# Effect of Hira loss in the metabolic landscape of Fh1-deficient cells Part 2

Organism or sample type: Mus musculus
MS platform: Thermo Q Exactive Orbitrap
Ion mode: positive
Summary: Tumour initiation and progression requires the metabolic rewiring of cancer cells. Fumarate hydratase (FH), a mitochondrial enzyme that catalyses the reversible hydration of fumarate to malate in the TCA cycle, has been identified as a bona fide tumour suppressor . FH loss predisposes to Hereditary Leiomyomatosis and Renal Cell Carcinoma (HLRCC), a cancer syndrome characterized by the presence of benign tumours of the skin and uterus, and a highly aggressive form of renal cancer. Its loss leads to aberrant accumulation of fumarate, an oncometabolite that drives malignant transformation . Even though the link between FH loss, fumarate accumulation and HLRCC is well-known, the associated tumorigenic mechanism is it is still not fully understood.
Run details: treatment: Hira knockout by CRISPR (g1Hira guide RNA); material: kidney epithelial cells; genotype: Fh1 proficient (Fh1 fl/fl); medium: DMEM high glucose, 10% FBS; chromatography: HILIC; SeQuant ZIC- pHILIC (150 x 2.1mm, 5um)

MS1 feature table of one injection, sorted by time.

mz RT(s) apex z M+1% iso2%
140.082 750 1.0e5 - - -
258.662 751 8.9e5 2 31 -
705.795 751 5.7e5 - - -
414.884 751 4.6e5 - - -
122.071 751 4.5e5 - - -
144.048 751 2.6e5 - - -
823.761 753 2.6e5 3 85 -
262.907 753 1.2e5 - - -
183.975 753 9.7e4 - - -
260.197 754 2.3e5 - - -
283.019 755 4.2e5 - - -
134.045 755 3.7e5 - - -
213.048 755 3.2e5 - - -
173.056 755 1.1e5 - - -
171.005 755 9.9e4 - - -
243.026 756 5.1e5 - - -
261.037 756 4.0e5 - - -
330.073 756 2.9e5 - - -
313.029 758 2.0e5 - - -
484.116 758 1.8e5 - - -
237.016 758 1.4e5 - - -
257.149 759 3.1e5 - - -
219.005 759 1.6e5 - - -
620.197 759 1.1e5 - - -
273.037 760 2.9e5 - - -
720.078 760 2.9e5 - - -
823.595 760 2.9e5 - - -
706.798 760 2.2e5 - - -
746.385 760 1.9e5 - - -
184.082 760 1.0e5 - - -
156.138 760 1.0e5 - - -
441.110 760 1.0e5 - - -
228.123 761 2.4e5 - - -
767.259 761 1.1e5 - - -
383.217 763 3.5e5 - - -
184.067 763 1.1e5 - - -
212.123 763 1.1e5 - - -
187.097 763 1.0e5 - - -
291.130 764 6.7e5 - - -
665.039 764 5.6e5 1 19 -
288.253 764 4.3e5 - - -
502.986 764 2.1e5 - - -
426.991 764 1.6e5 - - -
619.947 764 1.4e5 - - -
500.023 764 1.3e5 - - -
484.276 764 1.3e5 - - -
619.821 764 1.3e5 - - -
97.028 764 1.1e5 - - -
567.062 765 5.4e5 1 21 -
809.011 765 2.2e5 - - -
611.026 765 2.2e5 - - -
687.021 765 1.7e5 - - -
823.260 765 1.2e5 - - -
710.507 765 1.2e5 - - -
184.082 765 1.1e5 - - -
252.003 765 1.0e5 - - -
752.070 768 3.5e5 - - -
774.053 768 1.2e5 - - -
223.096 768 1.2e5 - - -
205.155 769 6.2e5 - - -
397.165 769 1.3e5 - - -
207.998 770 6.5e5 - - -
88.039 770 2.0e5 - - -
537.166 770 1.0e5 - - -
134.045 772 5.0e5 - - -
177.051 772 4.7e5 - - -
134.118 772 1.4e5 - - -
139.050 772 1.1e5 - - -
706.942 772 9.9e4 - - -
327.596 773 4.1e5 2 30 -
693.011 773 2.7e5 - - -
364.065 773 2.0e5 - - -
621.193 773 1.5e5 2 60 -
449.077 773 1.3e5 - - -
303.047 773 1.2e5 - - -
137.079 773 1.0e5 - - -
88.076 774 6.1e5 - - -
725.925 774 3.8e5 1 29 -
206.152 774 3.3e5 2 22 -
709.791 774 3.2e5 - - -
538.083 774 2.6e5 - - -
87.044 774 1.1e5 - - -
212.103 775 6.6e5 - - -
213.094 775 6.5e5 - - -
215.094 775 4.7e5 - - -
709.934 775 4.4e5 - - -
627.947 775 3.3e5 - - -
605.979 775 3.2e5 - - -
714.473 775 2.7e5 - - -
212.127 775 2.6e5 - - -
621.318 775 2.5e5 - - -
828.087 775 1.8e5 - - -
830.860 775 1.6e5 - - -
378.248 775 1.0e5 - - -
830.944 775 9.8e4 - - -
212.084 777 9.2e5 - - -
525.029 777 4.9e5 - - -
212.179 777 2.0e5 - - -
212.124 777 1.9e5 - - -
546.998 777 1.3e5 - - -
570.999 778 8.3e5 1 34 18
529.970 778 6.3e5 1 35 30
710.078 778 4.9e5 - - -
710.508 778 2.1e5 - - -
97.991 778 1.3e5 - - -
168.069 778 1.3e5 - - -
98.984 779 8.5e5 - - -
621.443 779 2.1e5 - - -
709.646 779 1.9e5 - - -
319.113 779 1.5e5 - - -
207.005 779 1.4e5 - - -
394.189 779 1.2e5 - - -
225.016 780 4.2e5 - - -
261.037 780 4.1e5 - - -
278.063 780 3.7e5 - - -
127.039 780 3.2e5 - - -
243.026 780 3.2e5 - - -
283.019 780 3.1e5 - - -
710.220 780 3.0e5 - - -
768.032 780 2.8e5 - - -
313.176 780 2.7e5 - - -
256.165 780 1.7e5 - - -
86.096 780 1.3e5 - - -
530.988 780 1.2e5 - - -
270.148 782 2.2e5 - - -
710.364 782 2.2e5 - - -
375.114 782 2.2e5 - - -
659.901 782 1.7e5 - - -
347.149 782 1.6e5 - - -
790.012 782 1.1e5 - - -
559.157 782 1.1e5 - - -
247.094 783 1.1e6 1 15 -
277.103 783 4.1e5 - - -
442.146 783 3.3e5 - - -
744.082 783 3.2e5 - - -
828.422 783 1.7e5 - - -
212.068 783 1.6e5 - - -
202.180 783 1.1e5 - - -
372.545 783 1.0e5 - - -
212.110 784 2.6e5 - - -
831.029 784 2.5e5 - - -
212.063 784 2.4e5 - - -
719.090 784 2.1e5 - - -
519.179 784 1.8e5 - - -
401.195 784 1.0e5 - - -
158.096 784 9.9e4 - - -
529.987 785 1.2e6 - - -
779.517 785 1.7e5 - - -
458.181 785 1.1e5 - - -
175.144 787 5.0e5 - - -
305.098 787 4.1e5 - - -
212.177 787 2.1e5 - - -
831.279 787 1.8e5 - - -
172.060 787 1.3e5 - - -
329.159 787 1.3e5 - - -
212.056 787 1.3e5 - - -
828.255 788 2.3e5 - - -
365.207 788 1.8e5 - - -
360.140 788 1.5e5 - - -
212.074 788 1.4e5 - - -
551.967 789 1.4e5 - - -
125.107 789 1.1e5 - - -
747.908 790 1.5e5 - - -
404.236 792 2.5e5 - - -
831.111 792 1.1e5 - - -
830.943 794 1.2e5 - - -
404.025 795 7.7e5 - - -
426.007 795 1.7e5 - - -
122.096 795 1.3e5 - - -
414.884 795 9.9e4 - - -
340.080 795 9.8e4 - - -
112.051 797 1.4e5 - - -
857.569 798 1.2e5 - - -
779.974 799 1.2e5 - - -
240.925 799 1.1e5 - - -
98.984 800 8.0e5 - - -
212.126 800 2.0e5 - - -
401.195 800 1.1e5 - - -
307.083 802 7.4e5 2 21 -
188.176 802 4.6e5 - - -
188.116 802 4.3e5 - - -
635.141 802 3.0e5 1 30 -
375.224 802 2.5e5 - - -
714.392 802 1.8e5 - - -
308.083 802 1.2e5 - - -
395.161 802 1.1e5 - - -
156.138 802 1.1e5 - - -
212.106 803 5.8e5 - - -
212.010 803 2.1e5 - - -
659.670 803 1.7e5 - - -
444.031 803 1.6e5 - - -
212.075 803 1.4e5 - - -
768.078 803 1.3e5 - - -
857.669 803 9.9e4 - - -
746.098 804 7.2e5 1 25 -
277.103 804 6.0e5 - - -
779.518 804 4.7e5 - - -
164.128 804 1.9e5 - - -
590.089 804 1.8e5 - - -
212.062 804 1.8e5 - - -
705.795 804 1.3e5 - - -
259.092 804 9.9e4 - - -
715.144 806 2.2e5 - - -
142.948 807 3.4e5 - - -
262.907 807 1.6e5 - - -
127.087 807 1.4e5 - - -
857.269 807 1.1e5 - - -
330.073 808 1.5e5 - - -
714.893 809 4.7e5 - - -
744.861 809 1.3e5 - - -
621.443 809 1.0e5 - - -
98.984 811 7.2e5 - - -
714.809 811 6.9e5 - - -
474.175 811 1.7e5 - - -
467.997 811 1.7e5 - - -
245.077 812 7.6e5 1 10 -
285.069 812 4.2e5 - - -
779.608 812 3.2e5 - - -
364.203 812 1.9e5 - - -
659.978 812 1.9e5 - - -
183.102 812 1.3e5 - - -
744.952 812 1.1e5 - - -
249.071 813 5.9e5 - - -
779.883 813 2.0e5 - - -
271.053 813 1.3e5 - - -
212.128 813 1.3e5 - - -
714.726 814 7.7e5 - - -
659.902 814 2.4e5 - - -
715.060 814 2.2e5 - - -
262.888 814 1.9e5 - - -
659.593 814 1.6e5 - - -
831.029 814 1.5e5 - - -
780.064 814 1.3e5 - - -
649.933 814 1.2e5 - - -
183.965 814 1.1e5 - - -
98.984 816 6.7e5 - - -
142.939 816 3.3e5 - - -
831.112 816 2.3e5 - - -
744.678 818 2.3e5 - - -
744.587 818 1.6e5 - - -
212.181 818 1.4e5 - - -
714.559 819 5.7e5 - - -
659.824 819 2.3e5 - - -
160.076 819 1.1e5 - - -
779.426 821 4.4e5 - - -
214.647 822 2.2e5 - - -
857.469 822 1.6e5 - - -
659.747 822 1.6e5 - - -
98.984 823 7.6e5 - - -
305.159 823 1.7e5 - - -
714.642 824 6.3e5 - - -
714.475 824 3.4e5 2 82 -
779.336 824 2.0e5 - - -
779.244 824 1.4e5 - - -
604.919 824 1.4e5 - - -
506.959 826 1.1e6 1 11 -
779.700 826 4.1e5 - - -
528.940 826 3.2e5 - - -
744.770 826 1.7e5 - - -
724.879 826 1.3e5 - - -
310.009 826 1.1e5 - - -
444.031 827 5.8e5 - - -
547.971 827 2.0e5 1 32 -
523.972 827 1.7e5 - - -
702.898 828 1.4e5 - - -
369.249 830 7.6e5 1 20 -
779.791 830 2.9e5 - - -
185.128 830 2.7e5 - - -
857.670 830 1.0e5 - - -
659.669 831 1.8e5 - - -
857.368 831 1.6e5 - - -
347.170 832 3.5e5 - - -
606.084 832 1.3e5 - - -
466.013 832 1.0e5 - - -
357.249 835 1.1e6 1 17 -
98.984 835 7.4e5 - - -
179.128 835 4.7e5 - - -
779.427 836 2.8e5 - - -
617.697 836 1.1e5 - - -
252.188 836 1.0e5 - - -
146.081 837 1.5e5 - - -
831.114 838 2.0e5 - - -
884.577 838 1.1e5 - - -
884.737 838 9.9e4 - - -
714.391 840 1.5e5 - - -
884.635 841 1.5e5 - - -
212.177 841 1.4e5 - - -
828.088 841 1.1e5 - - -
767.180 841 1.0e5 - - -
98.984 842 7.4e5 - - -
202.647 842 1.6e5 - - -
372.035 843 2.2e5 - - -
404.286 843 1.3e5 - - -
505.976 846 3.2e5 - - -
306.075 846 1.1e5 - - -
243.158 847 3.4e5 2 21 -
424.102 849 2.0e5 - - -
88.076 851 7.5e5 - - -
174.124 851 1.4e5 - - -
450.233 851 1.0e5 - - -
857.469 852 1.2e5 - - -
212.060 852 1.1e5 - - -
831.365 854 1.2e5 - - -
98.984 856 7.3e5 - - -
137.065 856 1.2e5 - - -
154.086 856 1.0e5 - - -
212.091 860 1.0e6 - - -
342.202 860 2.1e5 - - -
830.863 861 1.2e5 - - -
262.050 862 1.1e5 - - -
98.984 864 7.7e5 - - -
714.893 864 2.6e5 - - -
581.041 864 2.5e5 - - -
115.087 864 1.3e5 - - -
603.024 865 5.5e5 1 19 -
405.009 865 5.1e5 - - -
422.036 865 2.5e5 - - -
625.005 865 2.1e5 - - -
183.078 865 1.6e5 - - -
881.494 865 1.1e5 - - -
133.097 866 6.9e5 - - -
186.124 866 1.7e5 - - -
831.196 866 1.2e5 - - -
116.071 867 5.9e5 - - -
255.097 867 3.6e5 - - -
372.216 869 1.5e5 - - -
189.135 869 1.4e5 - - -
144.102 870 5.9e5 - - -
188.139 871 9.8e5 1 10 -
187.097 871 1.0e5 - - -
98.984 875 7.8e5 - - -
212.060 875 1.0e5 - - -
251.175 876 1.1e5 - - -
216.632 880 6.1e5 - - -
618.323 880 1.0e5 - - -
432.257 881 1.7e5 - - -
709.791 881 1.4e5 - - -
831.113 881 1.3e5 - - -
240.925 884 1.3e5 - - -
217.133 884 1.2e5 - - -
300.983 884 1.1e5 - - -
545.980 885 1.1e5 - - -
212.118 888 3.1e5 1 25 -
425.214 888 1.5e5 - - -
523.998 890 4.5e5 - - -
709.933 890 1.6e5 - - -
220.182 890 1.2e5 - - -
261.121 893 1.3e5 - - -
183.975 893 1.2e5 - - -
234.133 894 1.3e5 - - -
830.946 894 1.2e5 - - -
98.984 897 8.2e5 - - -
212.182 897 1.2e5 - - -
506.296 898 1.2e5 - - -
262.907 899 3.0e5 - - -
203.007 902 2.0e5 - - -
212.078 903 1.6e5 - - -
369.152 903 1.0e5 - - -
218.984 904 1.1e5 - - -
325.161 905 1.8e5 - - -
714.893 905 1.1e5 - - -
164.930 907 2.3e5 - - -
259.154 908 1.1e5 - - -
830.948 909 1.1e5 - - -
212.112 911 1.9e5 - - -
706.082 912 1.5e5 - - -
299.163 912 1.0e5 - - -
98.984 913 8.2e5 - - -
188.139 913 1.6e5 - - -
710.364 913 1.3e5 - - -
212.127 914 2.8e5 - - -
382.200 914 2.1e5 - - -
212.061 914 1.8e5 - - -
387.030 914 1.7e5 - - -
147.106 914 1.6e5 - - -
709.791 914 1.5e5 - - -
147.162 914 1.3e5 - - -
267.059 914 9.8e4 - - -
129.139 916 5.9e5 - - -
212.106 916 5.5e5 - - -
191.077 916 3.4e5 - - -
212.109 916 2.7e5 - - -
212.078 916 2.4e5 - - -
128.071 916 2.2e5 - - -
155.107 916 1.2e5 - - -
106.086 916 9.7e4 - - -
169.095 917 1.0e6 - - -
129.102 917 5.9e5 - - -
84.081 917 4.8e5 - - -
289.053 917 2.6e5 - - -
203.223 917 2.6e5 - - -
112.112 917 2.1e5 - - -
293.218 917 2.0e5 - - -
148.110 917 2.0e5 - - -
357.253 917 1.5e5 - - -
167.107 917 1.2e5 - - -
109.076 917 1.0e5 - - -
340.190 918 4.0e5 - - -
212.118 918 2.6e5 - - -
212.179 918 2.1e5 - - -
